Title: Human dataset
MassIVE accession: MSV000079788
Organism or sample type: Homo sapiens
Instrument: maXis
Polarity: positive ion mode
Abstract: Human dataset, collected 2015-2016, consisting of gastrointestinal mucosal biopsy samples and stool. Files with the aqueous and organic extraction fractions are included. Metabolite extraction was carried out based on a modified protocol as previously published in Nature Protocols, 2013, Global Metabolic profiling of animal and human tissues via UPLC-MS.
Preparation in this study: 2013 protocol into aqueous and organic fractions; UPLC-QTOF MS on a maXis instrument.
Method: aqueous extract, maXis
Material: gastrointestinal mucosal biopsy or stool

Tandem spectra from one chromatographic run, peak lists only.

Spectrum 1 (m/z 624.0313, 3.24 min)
622.0287:1000
540.0045:117
477.9880:47
558.0133:41
393.9695:35
475.9927:30
624.0313:28
455.9852:25
413.9752:21

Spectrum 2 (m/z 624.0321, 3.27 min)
622.0289:1000
540.0048:109
558.0140:44
477.9883:43
393.9698:31
455.9864:27
475.9925:24
624.0325:24

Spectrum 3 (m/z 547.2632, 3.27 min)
129.1004:1000
227.1017:724
199.1067:721
210.1577:248
435.2387:232
167.1506:172
136.0648:166
155.0806:147
184.1510:144
228.1667:143
431.1866:139
138.1264:138
224.0980:135
183.1470:132
230.1551:128
326.1689:128
327.1663:125
213.1197:124
154.0394:113
454.2558:112
136.0817:110
312.1856:110
397.8884:110
297.2285:109
519.2023:106
527.2199:106
358.1419:105
108.0659:104
231.1521:104
348.0795:99
545.6159:99
478.1499:98
210.0597:97
115.0857:95
362.1367:95
423.1986:95

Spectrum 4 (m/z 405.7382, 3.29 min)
226.1187:1000
155.0813:834
129.1014:811
199.1066:723
198.1221:334
209.0906:324
229.1488:254
227.1122:252
242.1854:191
200.1059:187
110.0691:171
324.1551:156
247.0210:153
248.8990:147
261.1736:146
246.1807:144
309.1690:137
210.7632:135
186.0709:128
283.1801:122
311.2106:122
103.0565:119
136.9352:119
157.1312:119
261.1125:119
127.9193:117
162.0605:117
184.0215:117
192.0759:117
339.2053:117
87.8861:115
146.0898:115
383.2052:115
266.1116:113
112.0487:112
130.0955:112

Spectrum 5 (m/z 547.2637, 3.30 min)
199.1066:1000
129.1025:975
227.1039:607
493.9981:295
454.2696:211
197.1259:194
212.1391:188
155.0818:187
228.1649:173
325.1458:164
183.1480:147
200.1092:138
171.0783:136
173.1451:123
211.1365:123
210.1563:121
365.1730:113
168.1003:111
199.1594:109
421.1809:109
377.1515:107
535.2232:107
101.1062:102
536.7238:101
153.1009:99
545.2297:98
384.2131:97
529.2574:96
379.1962:95
409.1273:95
534.3022:95
203.0324:93
406.6932:93
476.2686:93
120.0824:92
413.6719:92

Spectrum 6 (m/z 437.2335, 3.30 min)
437.2323:1000
136.0832:174
404.2656:99
199.0247:95
130.1094:90
357.6869:90
102.0540:88
129.1030:88
158.0893:88
158.0095:85
213.1188:85
173.1320:84
384.2721:84
237.0790:83
435.5342:83
118.0673:80
147.0765:80
120.0824:79
164.9810:79
307.9609:78
333.1458:78
428.7328:78
419.2414:77
85.0489:76
218.1363:76
250.9510:76
357.3825:76
402.2538:76
281.8871:74
131.9227:73
329.1772:73
182.0128:72
204.9715:72
183.1193:71
306.1497:71
332.1633:71

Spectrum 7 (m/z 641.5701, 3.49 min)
129.1014:1000
226.1169:813
199.1061:771
315.2029:614
602.0166:590
227.1031:423
216.1301:386
297.1894:367
352.1638:312
256.1639:299
230.1461:297
228.0992:272
370.1654:272
257.1670:268
198.1223:261
262.1477:240
147.1150:238
344.1910:236
172.1085:231
228.1630:229
285.0172:223
197.1232:206
130.1048:200
155.0795:193
429.2783:191
596.3230:187
387.1999:183
498.2623:180
260.0984:178
593.3379:178
211.1413:176
346.0352:174
461.2295:170
99.0918:163
325.1491:163
353.2330:163

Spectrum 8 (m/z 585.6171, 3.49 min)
129.1020:1000
230.1483:904
199.1075:501
136.0620:422
156.0118:396
558.0153:389
270.1848:382
227.1018:367
301.1385:315
325.2156:286
359.9807:279
344.2342:262
306.9963:250
364.1631:243
369.2085:231
526.5215:210
559.0129:203
240.1308:198
515.7943:196
332.1196:191
285.0195:186
414.2345:184
520.7267:181
212.1042:179
566.8231:179
152.0622:177
327.1681:177
343.2312:177
387.7711:172
393.9670:172
557.2569:172
147.0764:167
182.0814:167
196.1467:167
324.6776:167
380.6916:167

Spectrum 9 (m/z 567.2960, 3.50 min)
156.0109:1000
285.0187:898
129.1016:172
287.0181:154
155.0813:152
108.0434:126
227.1033:113
157.0135:76
275.1693:73
286.0213:71
201.0650:67
215.1001:63
127.0869:62
323.1718:57
199.1058:55
284.1638:54
211.1430:53
268.1250:51
136.0608:50
541.2520:47
286.1405:47
173.0739:46
210.1201:46
151.0815:45
169.0945:44
254.1516:44
256.1257:43
116.0712:43
432.2258:43
250.1157:42
383.1995:41
136.0778:41
195.0875:38
404.1815:38
240.1354:38
258.1443:38

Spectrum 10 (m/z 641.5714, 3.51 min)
129.1012:1000
216.1332:738
199.1063:598
315.2007:577
227.1010:473
155.0796:408
198.1235:395
256.1634:323
269.1222:313
316.2104:303
115.0841:297
297.1927:288
498.2651:277
226.1181:248
593.3359:247
210.1546:245
183.1505:243
257.1654:237
154.0492:230
217.1369:228
169.1316:227
298.1659:218
602.0194:218
611.3516:218
366.1817:200
209.0940:190
595.3224:187
230.1481:185
270.1226:183
322.9618:180
370.1756:178
285.0255:173
354.1866:167
457.2778:167
555.3146:165
171.0718:163

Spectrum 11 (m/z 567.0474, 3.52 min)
285.0197:1000
156.0111:914
287.0157:162
108.0436:137
286.0196:109
155.0794:97
227.1027:91
129.1002:91
157.0137:79
323.1649:78
201.0667:77
312.1492:75
199.1058:65
259.1242:64
169.0961:60
211.1436:57
130.0884:51
543.8032:50
250.1166:50
187.1067:48
340.1795:46
224.1386:46
240.1345:44
230.1479:43
258.1447:43
272.1599:43
305.1548:41
275.1766:38
141.1010:37
544.3118:36
200.1057:35
404.1952:34
212.1378:34
295.1743:34
448.2488:34
487.2833:32

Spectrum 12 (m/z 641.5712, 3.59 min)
129.1015:1000
315.2012:746
216.1331:723
227.1023:424
226.1165:386
199.1075:316
297.1896:314
593.3348:301
198.1215:279
498.2669:253
256.1656:245
115.0851:224
230.1472:200
269.1199:180
409.1215:143
370.1710:140
594.2607:138
155.0805:134
316.2057:132
257.1640:128
224.1013:126
228.1027:121
120.0627:121
227.1376:118
181.1326:113
183.1476:113
611.3459:112
593.7717:109
217.1392:104
298.1765:103
325.1902:103
181.0957:99
279.1828:94
381.1626:92
270.1322:91
197.1248:90
